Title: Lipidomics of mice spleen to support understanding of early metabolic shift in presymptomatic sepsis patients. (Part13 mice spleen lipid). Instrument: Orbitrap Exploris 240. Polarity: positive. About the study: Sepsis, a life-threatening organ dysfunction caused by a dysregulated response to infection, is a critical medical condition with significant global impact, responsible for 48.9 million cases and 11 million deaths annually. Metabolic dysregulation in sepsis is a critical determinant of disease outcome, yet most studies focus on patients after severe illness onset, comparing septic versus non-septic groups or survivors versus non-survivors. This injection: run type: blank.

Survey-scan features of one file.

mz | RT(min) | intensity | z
225.043 | 10.61 | 9.9e5 | -
778.588 | 10.61 | 6.8e5 | -
1007.285 | 10.62 | 9.7e5 | -
1343.931 | 10.62 | 8.3e5 | -
707.497 | 10.62 | 7.6e5 | -
761.239 | 10.62 | 6.0e5 | -
1098.360 | 10.62 | 4.5e5 | -
701.410 | 10.63 | 1.9e6 | 1
706.496 | 10.63 | 1.0e6 | -
702.214 | 10.64 | 6.2e5 | -
297.082 | 10.65 | 3.2e5 | -
1103.266 | 10.67 | 4.2e5 | -
554.176 | 10.67 | 4.0e5 | -
748.542 | 10.67 | 3.3e5 | -
820.278 | 10.67 | 2.6e5 | -
703.214 | 10.68 | 3.4e5 | -
924.270 | 10.69 | 9.5e5 | 1
928.254 | 10.69 | 3.8e5 | -
684.204 | 10.69 | 3.8e5 | -
463.131 | 10.69 | 2.7e5 | -
584.473 | 10.69 | 2.3e5 | -
818.278 | 10.72 | 2.5e5 | -
610.625 | 10.72 | 2.2e5 | -
616.463 | 10.72 | 2.2e5 | -
774.566 | 10.72 | 1.8e5 | -
222.112 | 10.73 | 2.2e5 | -
894.187 | 10.73 | 2.1e5 | -
745.261 | 10.73 | 1.7e5 | -
671.242 | 10.73 | 1.4e5 | -
537.535 | 10.74 | 3.4e5 | -
1195.220 | 10.74 | 2.1e5 | -
555.177 | 10.74 | 1.4e5 | -
1040.304 | 10.76 | 4.7e5 | 1
1044.298 | 10.76 | 2.0e5 | -
880.245 | 10.76 | 1.9e5 | 1
952.198 | 10.76 | 1.8e5 | 1
1012.263 | 10.77 | 1.4e6 | 1
949.199 | 10.77 | 3.7e5 | 1
1010.251 | 10.77 | 2.2e5 | 1
1007.166 | 10.77 | 1.6e5 | -
232.928 | 10.77 | 1.5e5 | -
878.246 | 10.78 | 2.4e5 | -
1194.221 | 10.78 | 1.6e5 | -
879.247 | 10.79 | 2.4e5 | -
1005.169 | 10.79 | 1.6e5 | -
521.328 | 10.79 | 1.5e5 | -
951.200 | 10.80 | 2.2e5 | -
776.236 | 10.88 | 1.8e5 | -
1042.336 | 10.92 | 1.4e5 | -
992.758 | 10.93 | 1.5e5 | 1
855.150 | 10.95 | 5.4e5 | 1
876.267 | 10.95 | 3.6e5 | 1
817.193 | 10.96 | 3.8e5 | 1
862.251 | 10.97 | 1.6e6 | 1
1104.171 | 10.98 | 3.8e5 | -
911.217 | 10.99 | 3.1e5 | 1
910.217 | 10.99 | 3.1e5 | -
819.193 | 10.99 | 2.4e5 | -
1105.172 | 11.01 | 3.9e5 | 1
878.245 | 11.06 | 8.3e5 | -
879.246 | 11.07 | 7.4e5 | 1
1179.189 | 11.12 | 1.5e5 | -
775.254 | 11.14 | 6.6e5 | -
1180.188 | 11.15 | 1.5e5 | -
1178.188 | 11.15 | 1.5e5 | -
726.250 | 11.15 | 1.5e5 | -
673.186 | 11.17 | 7.7e5 | 1
774.253 | 11.18 | 7.9e5 | -
776.254 | 11.19 | 4.6e5 | 1
1024.269 | 11.19 | 2.4e5 | -
968.206 | 11.20 | 1.4e6 | 1
997.237 | 11.20 | 1.8e5 | -
1025.267 | 11.22 | 2.0e5 | 1
1087.251 | 11.23 | 3.3e5 | 1
1067.132 | 11.23 | 2.0e5 | 1
1100.266 | 11.25 | 1.4e6 | 1
1072.235 | 11.25 | 9.9e5 | 1
996.237 | 11.25 | 2.0e5 | -
1086.250 | 11.27 | 3.5e5 | -
1065.133 | 11.27 | 1.7e5 | 1
1148.306 | 11.34 | 2.6e5 | 1
1223.325 | 11.40 | 2.2e5 | 1
850.251 | 11.42 | 4.4e5 | 1
1222.325 | 11.43 | 2.1e5 | -
1225.324 | 11.43 | 1.8e5 | 1
863.252 | 11.44 | 1.6e6 | 1
820.193 | 11.44 | 3.3e5 | 1
860.237 | 11.44 | 2.0e5 | -
835.116 | 11.44 | 1.7e5 | -
853.251 | 11.44 | 1.4e5 | -
876.267 | 11.46 | 3.6e5 | 1
855.149 | 11.48 | 1.3e6 | 1
817.193 | 11.48 | 8.8e5 | 1
835.325 | 11.48 | 1.7e5 | 1
861.238 | 11.48 | 1.7e5 | -
862.251 | 11.49 | 1.7e6 | -
890.282 | 11.50 | 1.5e5 | -
777.235 | 11.54 | 1.6e5 | -
1059.257 | 11.57 | 5.1e5 | 1
1058.256 | 11.61 | 4.6e5 | -
878.244 | 11.63 | 1.6e5 | 1
984.237 | 11.65 | 1.5e6 | 1
1040.295 | 11.65 | 2.3e5 | 1
1012.266 | 11.65 | 2.0e5 | 1
1043.295 | 11.67 | 1.4e5 | -
774.253 | 11.69 | 7.1e5 | 1
1076.227 | 11.75 | 2.1e5 | -
1105.176 | 11.76 | 2.0e5 | -
1100.266 | 11.77 | 1.2e6 | 1
1088.249 | 11.79 | 2.7e5 | -
1106.171 | 11.80 | 2.0e5 | 1
1104.174 | 11.80 | 1.9e5 | -
1086.249 | 11.82 | 2.9e5 | 1
1119.223 | 11.82 | 1.5e5 | 1
1072.234 | 11.84 | 7.3e5 | 1
1065.134 | 11.84 | 1.4e5 | 1
1089.249 | 11.85 | 1.8e5 | 1
1074.233 | 11.87 | 7.3e5 | 1
1138.252 | 11.94 | 1.4e5 | -
1192.315 | 11.98 | 2.2e5 | 1
1134.255 | 11.99 | 3.0e5 | 1
1190.316 | 12.02 | 1.8e5 | 1
1162.291 | 12.02 | 1.5e5 | 1
1132.330 | 12.05 | 1.4e5 | -
1076.273 | 12.06 | 2.0e5 | 1
788.269 | 12.07 | 9.9e5 | 1
1133.330 | 12.07 | 1.6e5 | 1
728.230 | 12.12 | 2.8e5 | 1
1042.298 | 12.13 | 6.8e5 | -
990.236 | 12.13 | 2.6e5 | -
989.188 | 12.13 | 1.9e5 | -
1026.282 | 12.15 | 7.7e5 | 1
1016.266 | 12.15 | 6.5e5 | -
951.199 | 12.15 | 2.2e5 | 1
1011.250 | 12.15 | 2.1e5 | -
1013.269 | 12.16 | 2.0e6 | -
1005.167 | 12.16 | 8.0e5 | 1
1018.265 | 12.16 | 1.4e5 | -
1043.298 | 12.17 | 4.7e5 | 1
949.200 | 12.17 | 2.3e5 | -
1040.298 | 12.18 | 7.7e5 | 1
1028.282 | 12.18 | 7.5e5 | 1
990.190 | 12.18 | 3.6e5 | 1
989.242 | 12.20 | 8.7e5 | -
950.201 | 12.20 | 2.2e5 | -
1014.267 | 12.21 | 2.0e6 | 1
1017.265 | 12.21 | 3.1e5 | -
938.269 | 12.21 | 2.4e5 | -
1010.166 | 12.22 | 2.6e5 | -
1074.234 | 12.24 | 5.9e5 | -
936.270 | 12.24 | 3.1e5 | 1
939.269 | 12.24 | 1.6e5 | 1
966.305 | 12.25 | 2.8e5 | -
965.302 | 12.25 | 2.6e5 | -
1076.229 | 12.25 | 2.2e5 | 1
1102.266 | 12.27 | 1.5e6 | 1
1086.249 | 12.27 | 3.5e5 | 1
1050.206 | 12.27 | 3.0e5 | 1
1100.266 | 12.28 | 1.6e6 | -
1075.233 | 12.28 | 4.0e5 | -
964.301 | 12.28 | 3.1e5 | -
1150.307 | 12.28 | 1.5e5 | -
1011.166 | 12.29 | 1.9e5 | -
1101.267 | 12.32 | 1.6e6 | -
741.267 | 12.32 | 7.6e5 | -
1072.234 | 12.32 | 6.9e5 | 1
1250.283 | 12.32 | 1.7e5 | -
1148.308 | 12.32 | 1.5e5 | 1
742.264 | 12.33 | 6.1e5 | 1
1163.285 | 12.33 | 2.1e5 | -
1193.315 | 12.34 | 3.0e5 | 1
1165.283 | 12.34 | 1.6e5 | -
610.221 | 12.35 | 1.8e6 | 1
740.265 | 12.35 | 1.2e6 | -
1134.254 | 12.37 | 8.9e5 | 1
1190.316 | 12.37 | 4.3e5 | 1
1162.284 | 12.37 | 1.9e5 | -
690.198 | 12.37 | 1.7e5 | -
623.222 | 12.37 | 1.6e5 | -
622.221 | 12.38 | 2.3e5 | -
1164.284 | 12.41 | 2.1e5 | -
834.259 | 12.49 | 6.9e5 | -
835.260 | 12.52 | 6.6e5 | 1
1010.325 | 12.53 | 3.1e5 | -
892.206 | 12.53 | 2.7e5 | -
1011.326 | 12.55 | 3.2e5 | 1
660.491 | 12.55 | 1.5e5 | -
836.956 | 12.55 | 1.4e5 | -
938.284 | 12.56 | 5.8e5 | -
940.284 | 12.56 | 5.1e5 | 1
418.880 | 12.56 | 1.5e5 | -
203.086 | 12.57 | 3.8e5 | -
1028.175 | 12.57 | 2.3e5 | 1
499.314 | 12.57 | 1.8e5 | -
220.935 | 12.57 | 1.5e5 | -
935.343 | 12.58 | 7.1e5 | -
1103.264 | 12.58 | 5.4e5 | -
893.415 | 12.58 | 4.9e5 | -
777.235 | 12.58 | 2.9e5 | -
285.010 | 12.58 | 2.0e5 | -
832.241 | 12.58 | 1.7e5 | -
202.078 | 12.59 | 2.0e6 | 1
1073.237 | 12.59 | 6.8e5 | 1
816.215 | 12.59 | 6.3e5 | 1
906.315 | 12.59 | 3.8e5 | -
1076.232 | 12.59 | 2.7e5 | -
572.437 | 12.59 | 2.0e5 | -
1105.265 | 12.59 | 2.0e5 | -
225.043 | 12.59 | 1.8e5 | -
672.412 | 12.59 | 1.7e5 | -
908.310 | 12.59 | 1.6e5 | -
918.311 | 12.59 | 1.6e5 | -
939.285 | 12.60 | 5.5e5 | -
1065.134 | 12.60 | 1.8e5 | -
1013.325 | 12.60 | 1.7e5 | -
760.222 | 12.60 | 1.5e5 | -
934.342 | 12.61 | 9.8e5 | -
1100.266 | 12.61 | 9.6e5 | 1
815.213 | 12.61 | 5.9e5 | -
1066.134 | 12.61 | 2.2e5 | -
1050.157 | 12.61 | 2.2e5 | 1
778.231 | 12.61 | 1.7e5 | -
748.545 | 12.61 | 1.5e5 | -
936.344 | 12.62 | 6.7e5 | 1
355.070 | 12.62 | 5.8e5 | 1
919.309 | 12.62 | 4.7e5 | -
933.324 | 12.62 | 4.7e5 | -
915.227 | 12.62 | 4.6e5 | -
894.413 | 12.62 | 4.1e5 | -
268.978 | 12.62 | 2.6e5 | -
1086.248 | 12.62 | 2.5e5 | 1
299.062 | 12.63 | 5.6e5 | 1
925.327 | 12.63 | 3.9e5 | 1
776.232 | 12.63 | 2.3e5 | -
223.078 | 12.63 | 1.6e5 | -
1104.263 | 12.65 | 3.8e5 | -
350.892 | 12.65 | 2.9e5 | -
1072.235 | 12.66 | 6.9e5 | -
1075.234 | 12.66 | 3.5e5 | -
359.029 | 12.66 | 3.2e5 | -
900.294 | 12.66 | 2.8e5 | -
916.228 | 12.66 | 2.4e5 | -
609.381 | 12.66 | 1.4e5 | -
907.314 | 12.67 | 2.1e5 | -
1067.132 | 12.67 | 1.7e5 | 1
720.539 | 12.67 | 1.4e5 | -
432.280 | 12.68 | 2.2e5 | -
476.307 | 12.68 | 1.8e5 | -
964.301 | 12.71 | 1.6e6 | 1
936.268 | 12.74 | 2.6e5 | 1
227.452 | 12.80 | 3.4e5 | -
990.189 | 12.82 | 5.3e5 | -
1010.165 | 12.82 | 1.7e5 | 1
989.183 | 12.83 | 3.0e5 | -
1018.266 | 12.84 | 2.2e5 | 1
990.238 | 12.85 | 6.6e5 | -
846.310 | 12.86 | 2.0e5 | 1
949.199 | 12.86 | 1.9e5 | -
818.279 | 12.87 | 2.0e6 | 1
741.195 | 12.87 | 1.9e6 | 1
718.295 | 12.88 | 4.3e5 | 1
991.240 | 12.90 | 2.2e5 | -
665.533 | 12.95 | 1.4e5 | -
950.199 | 12.95 | 1.4e5 | -
669.264 | 12.96 | 2.5e5 | -
660.577 | 12.96 | 1.5e5 | 1
668.263 | 13.01 | 4.2e5 | -
670.266 | 13.01 | 1.6e5 | -
1223.250 | 13.04 | 1.5e5 | -
694.520 | 13.05 | 1.6e5 | -
1010.325 | 13.06 | 2.7e5 | -
665.498 | 13.06 | 1.6e5 | -
549.416 | 13.06 | 1.5e5 | -
565.354 | 13.06 | 1.5e5 | -
1011.326 | 13.07 | 3.3e5 | 1
587.367 | 13.07 | 1.6e5 | -
514.395 | 13.07 | 1.5e5 | -
1005.166 | 13.08 | 2.0e6 | 1
991.187 | 13.08 | 1.6e6 | 1
990.184 | 13.08 | 1.6e6 | -
989.188 | 13.08 | 1.4e6 | -
967.211 | 13.08 | 1.1e6 | -
878.161 | 13.08 | 4.0e5 | -
877.161 | 13.08 | 4.0e5 | -
879.160 | 13.08 | 3.8e5 | 1
1011.251 | 13.08 | 3.5e5 | -
1010.253 | 13.08 | 2.7e5 | -
1025.263 | 13.08 | 2.7e5 | -
521.328 | 13.08 | 1.9e5 | -
396.332 | 13.08 | 1.7e5 | -
1038.770 | 13.08 | 1.5e5 | -
1073.236 | 13.09 | 1.1e6 | 1
1072.234 | 13.09 | 9.6e5 | -
970.208 | 13.09 | 8.0e5 | 1
1087.251 | 13.09 | 5.4e5 | 1
1065.132 | 13.09 | 3.1e5 | 1
848.516 | 13.09 | 2.7e5 | -
1104.171 | 13.09 | 1.7e5 | -
893.211 | 13.09 | 1.6e5 | -
1224.249 | 13.09 | 1.6e5 | -
1053.282 | 13.09 | 1.5e5 | -
1049.209 | 13.10 | 7.3e5 | 1
1051.154 | 13.10 | 3.8e5 | 1
1149.307 | 13.10 | 2.6e5 | 1
1050.153 | 13.10 | 2.5e5 | -
452.395 | 13.10 | 2.3e5 | -
775.067 | 13.10 | 2.2e5 | -
892.214 | 13.10 | 2.2e5 | 3
572.437 | 13.10 | 2.1e5 | -
616.463 | 13.10 | 2.1e5 | -
1028.180 | 13.10 | 2.0e5 | 1
1148.308 | 13.10 | 1.9e5 | -
908.551 | 13.10 | 1.7e5 | -
558.421 | 13.10 | 1.6e5 | -
755.555 | 13.10 | 1.4e5 | -
1042.227 | 13.11 | 3.6e5 | 1
891.211 | 13.11 | 2.3e5 | -
1067.789 | 13.11 | 2.2e5 | 3
804.491 | 13.11 | 2.0e5 | -
1117.227 | 13.11 | 2.0e5 | -
1027.176 | 13.11 | 1.7e5 | -
1106.171 | 13.11 | 1.6e5 | -
1053.031 | 13.11 | 1.5e5 | 2
510.525 | 13.13 | 2.4e5 | -
762.560 | 13.13 | 2.1e5 | -
1164.286 | 13.14 | 5.5e5 | 1
1120.224 | 13.14 | 5.0e5 | -
1002.287 | 13.14 | 3.3e5 | -
757.556 | 13.14 | 2.6e5 | -
810.600 | 13.14 | 2.1e5 | -
1062.255 | 13.14 | 2.0e5 | -
228.105 | 13.14 | 2.0e5 | -
992.736 | 13.14 | 1.9e5 | -
869.145 | 13.14 | 1.9e5 | -
767.563 | 13.14 | 1.8e5 | -
687.506 | 13.14 | 1.7e5 | -
258.098 | 13.14 | 1.7e5 | -
834.258 | 13.15 | 1.5e6 | 1
1254.187 | 13.15 | 7.2e5 | -
1310.250 | 13.15 | 5.6e5 | -
1163.290 | 13.15 | 4.4e5 | -
745.548 | 13.15 | 4.3e5 | -
789.079 | 13.15 | 3.8e5 | -
1177.296 | 13.15 | 3.4e5 | 1
966.316 | 13.15 | 3.4e5 | -
1195.312 | 13.15 | 3.2e5 | -
1259.186 | 13.15 | 2.3e5 | -
704.516 | 13.15 | 2.3e5 | -
1140.255 | 13.15 | 2.2e5 | -
875.652 | 13.15 | 2.2e5 | -
651.145 | 13.16 | 1.9e6 | -
795.183 | 13.16 | 1.6e6 | 1
652.146 | 13.16 | 1.4e6 | -
802.285 | 13.16 | 1.0e6 | -
1193.317 | 13.16 | 1.0e6 | -
1255.188 | 13.16 | 9.0e5 | 1
1313.249 | 13.16 | 7.3e5 | -
389.397 | 13.16 | 6.3e5 | -
709.515 | 13.16 | 4.4e5 | -
368.425 | 13.16 | 4.0e5 | -
268.978 | 13.19 | 2.3e6 | -
1191.318 | 13.19 | 2.0e6 | -
227.449 | 13.19 | 1.3e6 | -
794.583 | 13.19 | 1.2e6 | -
429.089 | 13.20 | 2.1e6 | -
268.081 | 13.20 | 2.1e6 | -
268.331 | 13.20 | 2.0e6 | -
762.225 | 13.20 | 2.0e6 | -
445.120 | 13.20 | 1.9e6 | -
268.581 | 13.20 | 1.8e6 | -
268.323 | 13.20 | 1.4e6 | -
268.572 | 13.20 | 1.4e6 | -
225.043 | 13.20 | 1.3e6 | -
745.432 | 13.20 | 1.2e6 | -
268.073 | 13.20 | 1.1e6 | -
1138.251 | 13.21 | 2.1e6 | 1
823.603 | 13.21 | 1.6e6 | -
1190.316 | 13.21 | 1.5e6 | -
816.098 | 13.21 | 1.5e6 | -
759.562 | 13.21 | 1.4e6 | -
526.431 | 13.21 | 8.2e5 | -
825.355 | 13.22 | 2.0e6 | -
774.570 | 13.22 | 1.4e6 | -
878.301 | 13.23 | 2.0e6 | -
1005.168 | 13.23 | 1.9e6 | 1
991.189 | 13.23 | 1.7e6 | -
876.304 | 13.24 | 1.8e6 | -
801.590 | 13.24 | 1.3e6 | -
755.001 | 13.24 | 6.6e5 | -
743.550 | 13.24 | 6.2e5 | -
803.590 | 13.26 | 1.5e6 | -
821.729 | 13.26 | 7.5e5 | -
761.562 | 13.26 | 7.2e5 | -
743.434 | 13.26 | 6.5e5 | -
799.963 | 13.26 | 6.1e5 | -
839.618 | 13.26 | 5.8e5 | -
859.881 | 13.26 | 5.4e5 | -
784.577 | 13.26 | 5.4e5 | -
834.258 | 13.27 | 1.8e6 | 1
796.087 | 13.27 | 9.5e5 | -
